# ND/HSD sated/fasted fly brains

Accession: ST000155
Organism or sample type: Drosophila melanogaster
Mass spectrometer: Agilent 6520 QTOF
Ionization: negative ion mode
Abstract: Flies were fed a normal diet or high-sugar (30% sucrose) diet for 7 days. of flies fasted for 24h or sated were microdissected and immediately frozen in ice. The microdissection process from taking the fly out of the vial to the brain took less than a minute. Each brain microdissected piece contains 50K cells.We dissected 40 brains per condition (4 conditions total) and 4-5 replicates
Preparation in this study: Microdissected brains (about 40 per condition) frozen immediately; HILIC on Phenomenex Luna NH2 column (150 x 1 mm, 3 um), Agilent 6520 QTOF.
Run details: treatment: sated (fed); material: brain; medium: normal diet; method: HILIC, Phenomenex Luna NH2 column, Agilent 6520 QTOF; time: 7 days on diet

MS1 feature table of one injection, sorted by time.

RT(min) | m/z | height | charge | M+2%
19.56 | 1041.043 | 1.5e3 | - | -
19.56 | 196.930 | 1.3e3 | - | -
19.56 | 512.081 | 1.0e3 | - | -
19.56 | 350.847 | 9.4e2 | - | -
19.59 | 336.892 | 1.2e3 | - | -
19.61 | 691.969 | 7.3e2 | - | -
19.63 | 202.975 | 1.1e3 | - | -
19.64 | 353.026 | 1.4e3 | - | -
19.66 | 300.950 | 8.3e2 | - | -
19.66 | 274.899 | 8.0e2 | - | -
19.66 | 143.012 | 6.9e2 | - | -
19.68 | 255.232 | 1.3e3 | - | -
19.68 | 176.042 | 7.6e2 | - | -
19.73 | 374.849 | 9.7e2 | - | -
19.76 | 291.031 | 1.4e3 | - | -
19.78 | 158.931 | 8.4e2 | - | -
19.79 | 330.885 | 1.6e3 | - | -
19.79 | 274.903 | 6.9e2 | - | -
19.81 | 436.827 | 8.8e2 | - | -
19.86 | 350.845 | 9.6e2 | - | -
19.88 | 78.960 | 2.2e3 | - | -
19.88 | 352.859 | 1.9e3 | - | -
19.88 | 175.947 | 1.8e3 | - | -
19.88 | 214.937 | 1.4e3 | - | -
19.88 | 276.895 | 1.0e3 | - | -
19.89 | 96.970 | 2.0e3 | - | -
19.89 | 255.233 | 1.1e3 | - | -
19.89 | 360.875 | 7.2e2 | - | -
19.91 | 436.816 | 1.5e3 | - | -
19.91 | 291.030 | 1.1e3 | - | -
19.91 | 361.073 | 8.2e2 | - | -
19.91 | 456.836 | 6.7e2 | - | -
19.91 | 470.828 | 6.6e2 | - | -
19.93 | 376.844 | 1.4e3 | - | -
19.93 | 454.824 | 8.9e2 | - | -
19.93 | 339.884 | 7.5e2 | - | -
19.94 | 394.845 | 1.8e3 | - | -
19.94 | 316.877 | 1.1e3 | - | -
19.94 | 492.794 | 6.7e2 | - | -
19.96 | 396.854 | 1.2e3 | - | -
19.96 | 572.763 | 9.9e2 | - | -
19.96 | 253.922 | 9.7e2 | - | -
19.96 | 331.903 | 6.8e2 | - | -
19.98 | 196.928 | 1.9e3 | - | -
19.98 | 436.810 | 1.8e3 | - | -
19.98 | 235.913 | 1.7e3 | - | -
19.98 | 536.798 | 6.9e2 | - | -
19.98 | 290.877 | 6.6e2 | - | -
19.98 | 546.817 | 6.6e2 | - | -
19.98 | 370.863 | 6.5e2 | - | -
19.99 | 450.834 | 1.7e3 | - | -
19.99 | 512.792 | 1.5e3 | 1 | 64
19.99 | 358.880 | 1.1e3 | - | -
19.99 | 478.826 | 1.0e3 | - | -
19.99 | 171.139 | 8.4e2 | - | -
19.99 | 253.925 | 7.5e2 | - | -
19.99 | 556.801 | 7.3e2 | - | -
19.99 | 176.046 | 6.5e2 | - | -
20.01 | 452.825 | 1.2e3 | - | -
20.01 | 435.813 | 1.0e3 | - | -
20.01 | 564.831 | 9.3e2 | - | -
20.01 | 474.837 | 8.9e2 | - | -
20.01 | 298.871 | 8.4e2 | - | -
20.01 | 417.863 | 6.8e2 | - | -
20.03 | 510.801 | 8.7e2 | 1 | -
20.03 | 528.813 | 7.1e2 | - | -
20.03 | 230.914 | 6.7e2 | - | -
20.03 | 470.838 | 6.6e2 | - | -
20.04 | 256.897 | 2.0e3 | - | -
20.04 | 468.846 | 1.7e3 | - | -
20.04 | 354.853 | 1.4e3 | - | -
20.04 | 486.856 | 1.4e3 | - | -
20.04 | 554.808 | 9.8e2 | - | -
20.04 | 397.862 | 9.4e2 | - | -
20.04 | 415.867 | 9.2e2 | - | -
20.04 | 412.832 | 8.9e2 | - | -
20.04 | 426.888 | 6.6e2 | - | -
20.06 | 398.854 | 2.2e3 | - | -
20.06 | 416.862 | 1.7e3 | - | -
20.06 | 458.819 | 7.3e2 | - | -
20.06 | 658.779 | 7.2e2 | - | -
20.08 | 214.937 | 1.6e3 | - | -
20.14 | 350.850 | 1.4e3 | - | -
20.16 | 202.975 | 1.3e3 | - | -
20.16 | 152.931 | 7.7e2 | - | -
20.18 | 112.937 | 7.7e2 | - | -
20.18 | 284.979 | 6.7e2 | - | -
20.19 | 957.976 | 1.2e3 | - | -
20.21 | 354.044 | 1.2e3 | - | -
20.21 | 272.086 | 8.5e2 | - | -
20.21 | 137.937 | 7.1e2 | - | -
20.21 | 260.917 | 6.9e2 | - | -
20.23 | 604.067 | 9.1e2 | - | -
20.23 | 175.948 | 8.7e2 | - | -
20.28 | 198.953 | 6.9e2 | - | -
20.29 | 329.028 | 7.6e2 | - | -
20.33 | 474.840 | 1.4e3 | - | -
20.33 | 186.998 | 1.2e3 | - | -
20.33 | 440.869 | 1.0e3 | - | -
20.33 | 171.138 | 8.5e2 | - | -
20.33 | 554.119 | 7.9e2 | - | -
20.38 | 649.100 | 2.0e3 | - | -
20.38 | 196.912 | 1.4e3 | - | -
20.39 | 248.974 | 9.7e2 | - | -
20.39 | 259.919 | 9.3e2 | - | -
20.39 | 137.026 | 8.6e2 | - | -
20.39 | 611.358 | 6.8e2 | - | -
20.41 | 273.881 | 2.2e3 | - | -
20.41 | 176.895 | 1.8e3 | - | -
20.41 | 330.903 | 1.6e3 | 1 | -
20.43 | 195.907 | 1.5e3 | - | -
20.43 | 351.858 | 8.7e2 | - | -
20.44 | 428.837 | 1.4e3 | - | -
20.44 | 416.957 | 8.5e2 | - | -
20.44 | 174.051 | 8.1e2 | - | -
20.48 | 310.901 | 2.1e3 | - | -
20.48 | 274.886 | 1.8e3 | - | -
20.48 | 173.077 | 8.9e2 | - | -
20.48 | 329.033 | 7.6e2 | - | -
20.48 | 351.861 | 6.9e2 | - | -
20.49 | 210.915 | 2.0e3 | - | -
20.53 | 354.847 | 8.1e2 | - | -
20.54 | 983.998 | 7.4e2 | - | -
20.58 | 386.034 | 1.2e3 | - | -
20.58 | 295.885 | 6.9e2 | - | -
20.59 | 675.086 | 7.3e2 | - | -
20.59 | 595.983 | 7.2e2 | - | -
20.59 | 173.110 | 7.1e2 | - | -
20.61 | 440.029 | 2.0e3 | - | -
20.61 | 384.033 | 1.6e3 | - | -
20.61 | 401.994 | 8.9e2 | - | -
20.61 | 137.936 | 7.9e2 | - | -
20.61 | 338.051 | 7.2e2 | - | -
20.63 | 518.005 | 1.1e3 | - | -
20.63 | 353.855 | 6.7e2 | - | -
20.63 | 416.961 | 6.7e2 | - | -
20.63 | 385.032 | 6.7e2 | - | -
20.64 | 330.900 | 1.7e3 | - | -
20.64 | 318.888 | 9.3e2 | - | -
20.64 | 358.881 | 9.3e2 | - | -
20.64 | 253.019 | 6.7e2 | - | -
20.66 | 254.908 | 1.3e3 | - | -
20.66 | 174.049 | 9.3e2 | - | -
20.66 | 176.045 | 8.4e2 | - | -
20.68 | 306.076 | 2.1e3 | - | -
20.68 | 176.930 | 1.3e3 | - | -
20.68 | 186.991 | 1.2e3 | - | -
20.68 | 358.879 | 1.0e3 | - | -
20.68 | 432.829 | 9.4e2 | - | -
20.68 | 176.983 | 9.4e2 | - | -
20.68 | 416.867 | 7.5e2 | - | -
20.69 | 157.123 | 1.6e3 | - | -
20.69 | 138.939 | 1.3e3 | - | -
20.69 | 214.922 | 1.0e3 | - | -
20.69 | 248.971 | 9.9e2 | - | -
20.69 | 143.108 | 9.7e2 | - | -
20.69 | 380.906 | 7.4e2 | - | -
20.69 | 235.917 | 7.1e2 | - | -
20.69 | 122.968 | 6.7e2 | - | -
20.71 | 150.937 | 1.2e3 | - | -
20.71 | 152.931 | 8.8e2 | - | -
20.71 | 494.937 | 8.6e2 | - | -
20.71 | 346.053 | 7.0e2 | - | -
20.73 | 173.076 | 1.0e3 | - | -
20.73 | 432.824 | 9.3e2 | - | -
20.73 | 283.265 | 7.6e2 | - | -
20.73 | 59.015 | 7.5e2 | - | -
20.73 | 594.774 | 7.3e2 | - | -
20.74 | 270.880 | 1.8e3 | - | -
20.74 | 329.032 | 8.2e2 | - | -
20.74 | 171.138 | 7.2e2 | - | -
20.78 | 214.916 | 1.3e3 | - | -
20.78 | 176.979 | 8.7e2 | - | -
20.78 | 254.958 | 6.9e2 | - | -
20.79 | 186.996 | 9.9e2 | - | -
20.81 | 212.912 | 1.1e3 | - | -
20.81 | 314.892 | 8.8e2 | - | -
20.89 | 476.842 | 1.4e3 | - | -
20.89 | 332.110 | 6.5e2 | - | -
20.91 | 432.830 | 7.6e2 | - | -
20.91 | 123.037 | 7.2e2 | - | -
20.93 | 275.094 | 9.3e2 | - | -
20.94 | 137.023 | 7.2e2 | - | -
20.99 | 260.920 | 9.4e2 | - | -
20.99 | 594.781 | 7.0e2 | - | -
21.01 | 272.883 | 1.8e3 | - | -
21.01 | 1002.924 | 1.5e3 | - | -
21.01 | 691.976 | 1.4e3 | - | -
21.01 | 458.824 | 7.7e2 | - | -
21.01 | 120.039 | 6.8e2 | - | -
21.03 | 176.931 | 1.3e3 | - | -
21.03 | 598.978 | 8.3e2 | - | -
21.03 | 380.902 | 8.2e2 | - | -
21.03 | 490.800 | 8.2e2 | - | -
21.03 | 208.069 | 7.9e2 | - | -
21.04 | 369.019 | 2.0e3 | - | -
21.04 | 384.994 | 1.5e3 | - | -
21.04 | 407.002 | 1.0e3 | - | -
21.04 | 552.819 | 1.0e3 | - | -
21.04 | 176.981 | 9.4e2 | - | -
